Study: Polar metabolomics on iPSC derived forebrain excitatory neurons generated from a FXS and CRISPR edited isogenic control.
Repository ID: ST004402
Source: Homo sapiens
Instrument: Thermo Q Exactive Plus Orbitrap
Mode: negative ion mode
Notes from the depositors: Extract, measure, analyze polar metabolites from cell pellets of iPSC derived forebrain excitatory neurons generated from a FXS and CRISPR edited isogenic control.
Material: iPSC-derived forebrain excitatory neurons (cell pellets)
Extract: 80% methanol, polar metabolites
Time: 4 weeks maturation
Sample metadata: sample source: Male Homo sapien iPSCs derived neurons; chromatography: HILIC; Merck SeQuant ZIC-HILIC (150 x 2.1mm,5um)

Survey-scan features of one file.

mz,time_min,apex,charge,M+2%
187.073,11.36,3.4e4,-,-
219.088,11.36,3.3e4,-,-
201.089,11.36,3.2e4,-,-
454.839,11.36,3.1e4,-,-
108.032,11.36,3.0e4,-,-
254.913,11.38,2.2e5,-,-
82.040,11.38,1.9e5,-,-
117.020,11.38,1.0e5,-,-
94.003,11.38,9.5e4,-,-
134.071,11.38,8.9e4,-,-
174.078,11.38,7.6e4,-,-
84.019,11.38,5.0e4,-,-
165.040,11.38,4.7e4,-,-
149.035,11.38,4.7e4,-,-
104.024,11.38,4.3e4,-,-
76.003,11.38,4.0e4,-,-
112.050,11.38,3.7e4,-,-
79.029,11.38,3.6e4,-,-
123.030,11.38,3.6e4,-,-
135.038,11.38,3.1e4,-,-
74.992,11.41,8.7e4,-,-
205.035,11.41,4.5e4,-,-
434.865,11.43,7.5e4,-,-
103.002,11.43,3.0e4,-,-
336.888,11.46,1.2e5,-,-
236.903,11.46,1.2e5,-,-
128.071,11.46,3.2e4,-,-
354.061,11.46,4.1e4,-,-
314.880,11.46,3.9e4,-,-
352.852,11.48,3.1e4,-,-
211.097,11.50,3.8e4,-,-
318.877,11.50,3.1e4,-,-
144.066,11.53,3.8e4,-,-
115.050,11.53,3.6e4,-,-
178.073,11.53,3.4e4,-,-
148.062,11.60,5.0e4,-,-
218.104,11.60,3.1e4,-,-
72.008,11.60,3.0e4,-,-
154.965,11.63,1.4e5,-,-
104.024,11.63,4.7e4,-,-
100.003,11.63,3.9e4,-,-
149.054,11.63,3.5e4,-,-
71.012,11.63,3.5e4,-,-
74.992,11.65,9.1e4,-,-
123.030,11.65,4.4e4,-,-
144.019,11.65,3.5e4,-,-
192.077,11.65,3.2e4,-,-
117.018,11.67,1.8e5,-,-
143.035,11.67,5.0e4,-,-
238.898,11.67,4.2e4,-,-
232.893,11.67,4.2e4,-,-
161.008,11.67,3.1e4,-,-
156.066,11.67,3.1e4,-,-
200.173,11.70,3.5e4,-,-
156.942,11.72,3.6e4,-,-
75.007,11.77,1.7e5,-,-
188.057,11.79,1.2e5,-,-
147.030,11.79,1.1e5,-,-
94.003,11.79,1.1e5,-,-
117.020,11.79,9.8e4,-,-
135.019,11.79,7.0e4,-,-
170.046,11.79,6.4e4,-,-
137.046,11.79,6.2e4,-,-
147.055,11.79,5.8e4,-,-
212.057,11.79,5.6e4,-,-
176.057,11.79,5.4e4,-,-
188.093,11.79,5.2e4,-,-
79.029,11.79,5.2e4,-,-
197.057,11.79,5.2e4,-,-
172.070,11.79,5.0e4,-,-
76.003,11.79,4.7e4,-,-
220.084,11.79,4.4e4,-,-
158.054,11.79,4.2e4,-,-
197.082,11.79,4.1e4,-,-
119.034,11.79,3.9e4,-,-
186.067,11.79,3.9e4,-,-
84.019,11.79,3.8e4,-,-
207.088,11.79,3.5e4,-,-
227.105,11.79,3.4e4,-,-
201.089,11.79,3.3e4,-,-
231.100,11.79,3.2e4,-,-
164.057,11.79,3.0e4,-,-
215.057,11.79,3.0e4,-,-
189.041,11.79,3.0e4,-,-
115.002,11.82,3.1e4,-,-
220.899,11.84,6.3e4,-,-
215.093,11.84,4.0e4,-,-
151.039,11.87,3.5e4,-,-
234.914,11.87,7.2e4,-,-
358.869,11.89,3.0e4,-,-
252.924,11.94,7.9e4,-,-
103.998,11.94,4.0e4,-,-
260.892,11.96,6.0e4,-,-
192.066,11.96,3.8e4,-,-
231.014,11.96,3.8e4,-,-
141.091,12.01,3.2e4,-,-
199.133,12.04,3.0e4,-,-
579.028,12.04,1.9e5,1,5
312.891,12.04,3.0e4,-,-
126.019,12.06,3.2e4,-,-
214.073,12.08,1.8e5,-,-
158.046,12.08,1.6e5,-,-
213.089,12.08,1.5e5,-,-
228.089,12.08,1.3e5,-,-
89.013,12.08,1.2e5,-,-
205.073,12.08,1.2e5,-,-
119.060,12.08,1.1e5,-,-
155.035,12.08,1.1e5,-,-
169.051,12.08,1.0e5,-,-
203.093,12.08,9.9e4,-,-
226.073,12.08,9.5e4,-,-
199.073,12.08,9.4e4,-,-
243.100,12.08,8.6e4,-,-
237.089,12.08,8.5e4,-,-
255.100,12.08,8.1e4,-,-
242.105,12.08,7.6e4,-,-
230.104,12.08,7.5e4,-,-
182.046,12.08,7.1e4,-,-
239.105,12.08,7.0e4,-,-
170.046,12.08,6.9e4,-,-
148.062,12.08,6.6e4,-,-
223.073,12.08,6.5e4,-,-
224.094,12.08,6.4e4,-,-
240.089,12.08,6.4e4,-,-
212.057,12.08,6.0e4,-,-
188.093,12.08,5.8e4,-,-
197.083,12.08,5.5e4,-,-
232.084,12.08,5.4e4,-,-
146.046,12.08,5.3e4,-,-
244.084,12.08,5.3e4,-,-
189.041,12.08,4.8e4,-,-
197.057,12.08,4.7e4,-,-
144.019,12.08,4.7e4,-,-
201.089,12.08,4.4e4,-,-
170.072,12.08,4.4e4,-,-
192.077,12.08,4.2e4,-,-
186.067,12.08,4.2e4,-,-
220.083,12.08,4.0e4,-,-
282.111,12.08,3.9e4,-,-
285.111,12.08,3.8e4,-,-
181.051,12.08,3.8e4,-,-
108.032,12.08,3.8e4,-,-
226.109,12.08,3.8e4,-,-
227.105,12.08,3.7e4,-,-
222.078,12.08,3.7e4,-,-
163.050,12.08,3.5e4,-,-
258.100,12.08,3.5e4,-,-
239.068,12.08,3.5e4,-,-
254.105,12.08,3.5e4,-,-
122.071,12.08,3.5e4,-,-
215.068,12.08,3.4e4,-,-
264.100,12.08,3.4e4,-,-
149.082,12.08,3.4e4,-,-
195.067,12.08,3.3e4,-,-
168.041,12.08,3.2e4,-,-
256.084,12.08,3.2e4,-,-
259.095,12.08,3.1e4,-,-
234.099,12.08,3.1e4,-,-
249.089,12.08,3.0e4,-,-
141.030,12.08,3.0e4,-,-
283.096,12.08,3.0e4,-,-
119.035,12.08,3.0e4,-,-
253.121,12.08,3.0e4,-,-
117.020,12.11,1.5e5,-,-
386.034,12.11,1.4e5,1,-
161.082,12.11,1.0e5,-,-
142.040,12.11,8.6e4,-,-
143.035,12.11,8.3e4,-,-
164.065,12.11,3.4e4,-,-
187.098,12.11,3.2e4,-,-
156.894,12.11,3.1e4,-,-
95.060,12.11,3.1e4,-,-
112.050,12.13,3.8e4,-,-
91.039,12.13,3.3e4,-,-
215.057,12.13,3.2e4,-,-
72.008,12.13,3.0e4,-,-
229.073,12.16,3.5e4,-,-
213.186,12.18,3.5e4,-,-
162.959,12.21,3.7e4,-,-
75.007,12.23,1.8e5,-,-
74.023,12.23,1.8e5,-,-
76.003,12.23,4.7e4,-,-
115.050,12.23,4.2e4,-,-
151.075,12.25,3.7e4,-,-
124.039,12.28,4.6e4,-,-
139.014,12.28,3.2e4,-,-
254.876,12.30,4.9e4,-,-
238.910,12.33,7.7e4,-,-
231.014,12.35,5.5e4,-,-
294.868,12.35,3.4e4,-,-
226.109,12.35,3.0e4,-,-
197.894,12.38,3.9e4,-,-
119.035,12.38,3.3e4,-,-
278.891,12.40,3.3e4,-,-
94.003,12.47,1.1e5,-,-
117.019,12.47,1.0e5,-,-
134.071,12.47,1.0e5,-,-
186.067,12.47,3.9e4,-,-
178.883,12.50,9.6e4,-,-
274.873,12.50,5.5e4,-,-
153.030,12.50,4.0e4,-,-
227.104,12.50,3.9e4,-,-
141.066,12.50,3.1e4,-,-
170.942,12.52,1.8e5,-,-
125.899,12.52,4.1e4,-,-
267.100,12.54,5.2e4,-,-
132.039,12.54,5.0e4,-,-
187.073,12.54,4.1e4,-,-
217.084,12.54,4.1e4,-,-
201.089,12.54,3.6e4,-,-
186.041,12.54,3.4e4,-,-
278.116,12.54,3.3e4,-,-
155.045,12.54,3.1e4,-,-
249.089,12.54,3.0e4,-,-
188.046,12.54,3.0e4,-,-
117.019,12.57,1.6e5,-,-
156.056,12.57,1.1e5,-,-
212.094,12.57,1.0e5,-,-
135.067,12.57,1.0e5,-,-
200.094,12.57,9.9e4,-,-
135.030,12.57,9.4e4,-,-
200.057,12.57,8.7e4,-,-
159.030,12.57,8.1e4,-,-
203.057,12.57,8.0e4,-,-
162.078,12.57,7.8e4,-,-
151.061,12.57,6.6e4,-,-
215.093,12.57,6.4e4,-,-
177.041,12.57,6.3e4,-,-
218.068,12.57,6.0e4,-,-
162.030,12.57,5.9e4,-,-
176.082,12.57,5.8e4,-,-
190.061,12.57,5.8e4,-,-
217.073,12.57,5.4e4,-,-
146.046,12.57,5.3e4,-,-
118.004,12.57,5.3e4,-,-
147.055,12.57,5.1e4,-,-
180.077,12.57,5.0e4,-,-
149.054,12.57,4.6e4,-,-
94.040,12.57,4.2e4,-,-
149.082,12.57,3.9e4,-,-
207.088,12.57,3.9e4,-,-
112.050,12.57,3.7e4,-,-
126.030,12.57,3.6e4,-,-
215.068,12.57,3.6e4,-,-
119.035,12.57,3.5e4,-,-
182.056,12.57,3.5e4,-,-
178.073,12.57,3.4e4,-,-
160.070,12.57,3.4e4,-,-
106.036,12.57,3.4e4,-,-
180.041,12.57,3.3e4,-,-
141.030,12.57,3.3e4,-,-
126.019,12.57,3.3e4,-,-
195.067,12.57,3.3e4,-,-
153.066,12.57,3.0e4,-,-
197.057,12.57,3.0e4,-,-
147.030,12.59,1.0e5,-,-
104.024,12.59,6.9e4,-,-
117.045,12.59,4.9e4,-,-
115.014,12.59,4.5e4,-,-
172.070,12.59,4.4e4,-,-
151.039,12.59,4.1e4,-,-
97.003,12.59,3.7e4,-,-
164.065,12.59,3.6e4,-,-
131.043,12.62,3.1e4,-,-
227.068,12.64,3.8e4,-,-
199.133,12.64,3.1e4,-,-
118.926,12.67,3.5e4,-,-
121.028,12.69,2.1e5,-,-
233.030,12.69,3.2e4,-,-
449.945,12.69,3.0e4,-,-
196.062,12.71,1.4e5,-,-
241.084,12.71,8.2e4,-,-
146.046,12.71,6.7e4,-,-
118.004,12.71,6.0e4,-,-
119.035,12.71,5.7e4,-,-
144.019,12.71,5.5e4,-,-
132.039,12.71,5.4e4,-,-
197.083,12.71,5.3e4,-,-
153.066,12.71,5.0e4,-,-
265.057,12.71,4.9e4,-,-
153.030,12.71,4.6e4,-,-
441.944,12.71,4.5e4,-,-
215.068,12.71,3.8e4,-,-
259.095,12.71,3.8e4,-,-
94.971,12.71,3.4e4,-,-
273.111,12.71,3.3e4,-,-
238.109,12.71,3.0e4,-,-
231.100,12.71,3.0e4,-,-
419.988,12.72,2.1e5,-,-
447.942,12.72,6.4e4,1,-
445.942,12.72,4.6e4,-,-
342.044,12.74,1.8e5,1,2
216.051,12.74,1.0e5,-,-
165.018,12.74,9.9e4,-,-
284.041,12.74,8.3e4,1,-
440.022,12.74,7.5e4,1,-
462.004,12.74,5.8e4,-,-
444.943,12.74,5.1e4,-,-
159.527,12.74,4.0e4,-,-
446.943,12.74,3.2e4,-,-
209.009,12.76,9.1e4,-,-
420.990,12.76,5.1e4,1,-
71.012,12.76,3.5e4,-,-
140.071,12.76,3.4e4,-,-
443.942,12.76,3.3e4,-,-
133.013,12.79,4.1e4,-,-
103.998,12.79,3.1e4,-,-
123.030,12.86,4.3e4,-,-
212.057,12.86,4.1e4,-,-
146.046,12.86,3.7e4,-,-
187.081,12.86,3.6e4,-,-
220.084,12.86,3.4e4,-,-
125.899,12.88,4.2e4,-,-
97.003,12.88,3.2e4,-,-
160.070,12.91,3.6e4,-,-
185.118,12.91,3.0e4,-,-
199.133,12.93,3.3e4,-,-
167.107,12.93,3.1e4,-,-
163.039,12.96,3.5e4,-,-
151.075,13.03,3.7e4,-,-
197.894,13.05,3.4e4,-,-
117.020,13.08,1.0e5,-,-
115.029,13.08,5.3e4,-,-
197.082,13.08,3.8e4,-,-
74.023,13.13,1.9e5,-,-
94.003,13.13,1.1e5,-,-
134.071,13.13,9.9e4,-,-
76.003,13.13,7.9e4,-,-
84.019,13.13,7.4e4,-,-
98.035,13.13,6.5e4,-,-
137.046,13.13,6.1e4,-,-
79.029,13.13,6.0e4,-,-
94.040,13.13,5.8e4,-,-
149.035,13.13,5.6e4,-,-
97.003,13.13,5.1e4,-,-
104.024,13.13,5.0e4,-,-
125.899,13.13,4.5e4,-,-
187.073,13.13,4.4e4,-,-
103.039,13.13,4.0e4,-,-
182.056,13.13,3.8e4,-,-
112.050,13.13,3.8e4,-,-
119.035,13.13,3.8e4,-,-
126.019,13.13,3.6e4,-,-
128.071,13.13,3.3e4,-,-
211.097,13.13,3.2e4,-,-
160.070,13.13,3.1e4,-,-
207.052,13.13,3.0e4,-,-
116.906,13.15,1.8e5,-,-
117.019,13.15,1.1e5,-,-
142.040,13.15,6.5e4,-,-
201.089,13.15,4.9e4,-,-
123.030,13.15,4.5e4,-,-
115.014,13.15,4.5e4,-,-
124.039,13.15,4.4e4,-,-
207.088,13.15,4.4e4,-,-
118.003,13.15,4.3e4,-,-
94.037,13.15,4.0e4,-,-
126.030,13.15,3.8e4,-,-
164.065,13.15,3.7e4,-,-
141.066,13.15,3.7e4,-,-
213.186,13.15,3.5e4,-,-
160.892,13.15,3.4e4,-,-
182.046,13.17,5.9e4,-,-
244.084,13.17,5.4e4,-,-
144.019,13.17,5.3e4,-,-
119.043,13.17,5.0e4,-,-
212.057,13.17,4.9e4,-,-
167.057,13.17,4.8e4,-,-
158.054,13.17,4.8e4,-,-
146.046,13.17,4.7e4,-,-
149.082,13.17,4.2e4,-,-
227.105,13.17,4.0e4,-,-
222.078,13.17,3.9e4,-,-
271.095,13.17,3.8e4,-,-
72.008,13.17,3.8e4,-,-
122.071,13.17,3.8e4,-,-
174.041,13.17,3.7e4,-,-
218.104,13.17,3.7e4,-,-
108.032,13.17,3.7e4,-,-
164.057,13.17,3.5e4,-,-
163.050,13.17,3.4e4,-,-
188.082,13.17,3.4e4,-,-
135.038,13.17,3.3e4,-,-
170.072,13.17,3.3e4,-,-
187.081,13.17,3.2e4,-,-
156.894,13.17,3.0e4,-,-
234.099,13.17,3.0e4,-,-
107.933,13.20,5.1e4,-,-
125.899,13.20,4.3e4,-,-
220.084,13.20,4.1e4,-,-
136.891,13.22,3.5e4,-,-
187.098,13.22,3.1e4,-,-
293.063,13.25,6.1e4,-,-
172.957,13.29,1.1e5,-,-
125.899,13.29,6.6e4,-,-
187.073,13.29,3.9e4,-,-
192.077,13.29,3.3e4,-,-
131.081,13.32,2.2e5,-,-
192.066,13.32,3.2e4,-,-
185.118,13.32,3.0e4,-,-
